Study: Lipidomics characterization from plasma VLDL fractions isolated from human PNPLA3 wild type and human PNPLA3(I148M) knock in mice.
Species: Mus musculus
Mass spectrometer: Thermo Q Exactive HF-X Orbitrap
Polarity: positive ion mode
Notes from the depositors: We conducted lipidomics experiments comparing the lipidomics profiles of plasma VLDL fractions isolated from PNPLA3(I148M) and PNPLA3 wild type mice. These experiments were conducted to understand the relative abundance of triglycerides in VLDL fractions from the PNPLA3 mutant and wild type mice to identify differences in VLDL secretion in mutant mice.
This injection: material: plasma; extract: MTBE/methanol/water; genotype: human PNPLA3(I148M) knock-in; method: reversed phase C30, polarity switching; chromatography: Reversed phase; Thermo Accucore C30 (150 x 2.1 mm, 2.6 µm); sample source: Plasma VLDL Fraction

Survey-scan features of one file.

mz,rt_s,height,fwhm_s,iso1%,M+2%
390.298,1016,1.3e5,16,-,-
585.478,1016,1.1e5,5,-,-
278.269,1016,1.1e5,9,-,-
606.603,1016,1.0e5,11,-,-
249.146,1017,1.2e5,11,-,-
281.234,1017,1.1e5,11,-,-
309.167,1017,1.0e5,23,-,-
407.335,1017,9.8e4,11,-,-
293.172,1018,1.5e5,61,-,-
748.522,1018,1.2e5,5,-,-
286.238,1018,1.1e5,11,-,-
226.012,1018,1.1e5,11,-,-
409.372,1018,1.0e5,5,-,-
256.191,1018,1.0e5,5,-,-
243.157,1019,2.7e5,428,-,-
497.425,1019,1.5e5,24,-,-
212.176,1019,1.4e5,18,-,-
222.135,1019,1.3e5,42,-,-
337.138,1019,1.3e5,93,-,-
813.686,1020,1.5e5,4,-,-
689.644,1020,1.5e5,37,-,-
214.180,1020,1.5e5,68,-,-
557.446,1020,1.4e5,17,-,-
413.324,1020,1.4e5,7,-,-
601.473,1020,1.1e5,9,-,-
373.183,1020,1.1e5,19,-,-
364.306,1020,1.1e5,15,-,-
726.612,1020,1.0e5,15,-,-
770.691,1021,1.2e5,9,-,-
987.894,1021,1.1e5,6,-,-
254.161,1022,1.6e5,116,-,-
679.636,1022,1.5e5,113,-,-
430.364,1022,1.2e5,6,-,-
790.590,1022,1.4e5,55,-,-
668.619,1022,1.2e5,9,-,-
281.160,1022,1.1e5,18,-,-
243.020,1022,9.5e4,8,-,-
228.117,1023,1.5e5,11,-,-
295.213,1023,1.4e5,230,-,-
228.146,1023,1.2e5,40,-,-
216.146,1023,1.2e5,18,-,-
381.341,1023,9.9e4,10,-,-
453.398,1024,1.9e5,281,-,-
240.181,1024,1.5e5,25,-,-
843.768,1024,1.2e5,4,-,-
215.176,1024,1.1e5,18,-,-
329.245,1024,1.0e5,7,-,-
577.569,1025,3.1e5,185,-,-
729.689,1025,2.8e5,5,59,-
754.697,1025,1.8e5,5,-,-
728.679,1025,1.4e5,7,-,-
333.240,1025,1.3e5,8,-,-
222.171,1025,1.1e5,19,-,-
939.850,1026,3.7e5,7,59,-
623.502,1026,1.9e5,10,-,-
606.602,1026,1.1e5,10,-,-
432.238,1026,1.0e5,6,-,-
961.832,1027,3.1e5,7,88,-
221.101,1027,1.2e5,16,-,-
235.192,1027,1.2e5,20,-,-
225.160,1027,1.1e5,11,-,-
265.177,1027,9.3e4,10,-,-
542.427,1028,1.7e5,224,-,-
251.126,1028,1.4e5,37,-,-
201.124,1028,1.2e5,33,-,-
1000.902,1028,1.2e5,13,-,-
256.191,1028,1.1e5,17,-,-
747.524,1028,1.0e5,8,-,-
489.478,1028,1.0e5,8,-,-
263.223,1028,9.7e4,10,-,-
321.240,1028,9.5e4,5,-,-
549.485,1029,1.9e5,18,-,-
275.147,1029,1.2e5,5,-,-
204.124,1029,1.2e5,10,-,-
341.157,1029,1.0e5,7,-,-
748.522,1029,1.0e5,7,-,-
252.181,1030,1.9e5,477,-,-
665.600,1030,1.5e5,14,-,-
210.170,1030,1.2e5,19,-,-
557.446,1030,1.2e5,13,-,-
732.548,1031,1.6e5,40,-,-
291.254,1031,1.3e5,10,-,-
247.105,1032,1.1e5,9,-,-
281.234,1032,1.0e5,8,-,-
212.176,1033,1.2e5,6,-,-
278.160,1033,1.1e5,15,-,-
419.315,1033,1.0e5,9,-,-
536.523,1033,1.0e5,7,-,-
667.663,1033,9.7e4,17,-,-
251.223,1035,1.2e5,28,-,-
432.239,1035,1.1e5,5,-,-
245.136,1035,1.1e5,6,-,-
703.541,1035,1.0e5,4,-,-
550.540,1036,1.1e5,36,-,-
286.238,1036,1.1e5,10,-,-
369.262,1036,9.5e4,5,-,-
341.230,1037,1.6e5,18,-,-
278.269,1037,1.1e5,12,-,-
668.619,1037,1.1e5,11,-,-
210.085,1037,9.8e4,6,-,-
723.515,1037,1.5e5,19,-,-
496.385,1037,1.4e5,17,-,-
319.224,1037,1.0e5,8,-,-
281.172,1038,1.5e5,44,-,-
256.087,1039,1.3e5,17,-,-
263.223,1039,9.4e4,9,-,-
311.145,1039,9.2e4,7,-,-
267.144,1039,9.2e4,10,-,-
512.302,1040,1.7e5,228,-,-
244.141,1040,1.6e5,284,-,-
335.219,1040,1.3e5,40,-,-
267.193,1040,1.3e5,4,-,-
381.341,1040,1.2e5,29,-,-
240.181,1040,1.2e5,17,-,-
469.394,1041,2.1e5,278,-,-
453.326,1041,2.0e5,471,-,-
294.228,1041,1.3e5,51,-,-
226.012,1041,1.2e5,15,-,-
263.187,1041,1.1e5,12,-,-
343.246,1041,9.7e4,9,-,-
210.180,1042,2.0e5,322,-,-
456.420,1042,1.9e5,8,-,-
242.035,1042,1.2e5,12,-,-
536.524,1042,1.1e5,11,-,-
321.204,1042,1.1e5,18,-,-
235.191,1042,1.1e5,11,-,-
212.176,1042,1.0e5,8,-,-
335.255,1042,9.9e4,10,-,-
716.553,1043,1.4e5,54,-,-
321.240,1043,1.2e5,14,-,-
546.286,1043,1.1e5,5,-,-
261.196,1043,1.1e5,14,-,-
409.372,1043,1.0e5,9,-,-
215.139,1043,9.1e4,5,-,-
337.161,1044,1.3e5,16,-,-
497.425,1044,1.3e5,28,-,-
606.603,1044,1.1e5,19,-,-
740.579,1044,1.0e5,6,-,-
245.136,1044,1.7e5,102,-,-
323.219,1044,1.3e5,58,-,-
264.181,1044,1.3e5,10,-,-
510.403,1044,1.0e5,11,-,-
1071.940,1045,1.3e5,10,-,-
373.183,1045,1.1e5,9,-,-
259.152,1045,1.1e5,10,-,-
409.255,1046,1.5e5,66,-,-
356.910,1047,1.0e5,13,-,-
313.235,1048,1.1e5,8,-,-
615.581,1049,3.2e5,7,46,-
229.105,1049,1.5e5,51,-,-
220.935,1049,1.5e5,50,-,-
240.190,1049,1.4e5,43,-,-
340.332,1049,1.3e5,33,-,-
341.157,1049,1.3e5,55,-,-
240.108,1049,1.2e5,17,-,-
282.118,1050,1.2e5,21,-,-
466.376,1050,9.7e4,5,-,-
224.159,1050,9.4e4,6,-,-
767.660,1052,1.6e5,8,-,-
255.145,1052,1.1e5,8,-,-
296.171,1052,9.2e4,9,-,-
506.513,1052,1.4e5,11,-,-
761.673,1052,1.1e5,24,-,-
207.149,1052,1.1e5,8,-,-
225.161,1052,1.0e5,10,-,-
307.249,1053,1.4e5,68,-,-
337.138,1053,1.2e5,8,-,-
601.473,1053,1.1e5,18,-,-
275.147,1053,1.0e5,8,-,-
360.324,1053,1.0e5,8,-,-
766.656,1054,3.3e5,11,-,-
341.193,1054,2.2e5,479,-,-
257.136,1054,1.8e5,405,-,-
242.035,1054,1.3e5,13,-,-
216.146,1054,1.2e5,12,-,-
311.145,1054,1.2e5,11,-,-
329.157,1054,1.1e5,14,-,-
289.117,1054,1.0e5,9,-,-
771.612,1055,3.0e5,10,44,-
241.070,1055,1.3e5,43,-,-
309.167,1055,1.3e5,19,-,-
271.177,1055,1.3e5,18,-,-
321.264,1055,1.2e5,18,-,-
577.515,1055,1.0e5,11,-,-
307.188,1055,9.7e4,9,-,-
204.134,1055,9.6e4,4,-,-
541.451,1056,1.4e5,4,-,-
272.970,1056,1.2e5,35,-,-
279.158,1056,1.1e5,18,-,-
248.187,1056,1.1e5,20,-,-
221.101,1057,1.4e5,74,-,-
266.148,1057,1.3e5,41,-,-
263.187,1057,1.2e5,18,-,-
679.635,1058,1.6e5,53,-,-
333.240,1058,1.4e5,56,-,-
409.198,1058,1.4e5,32,-,-
230.175,1058,1.3e5,53,-,-
305.157,1058,1.2e5,7,-,-
283.070,1058,9.4e4,9,-,-
956.878,1059,2.0e5,4,-,-
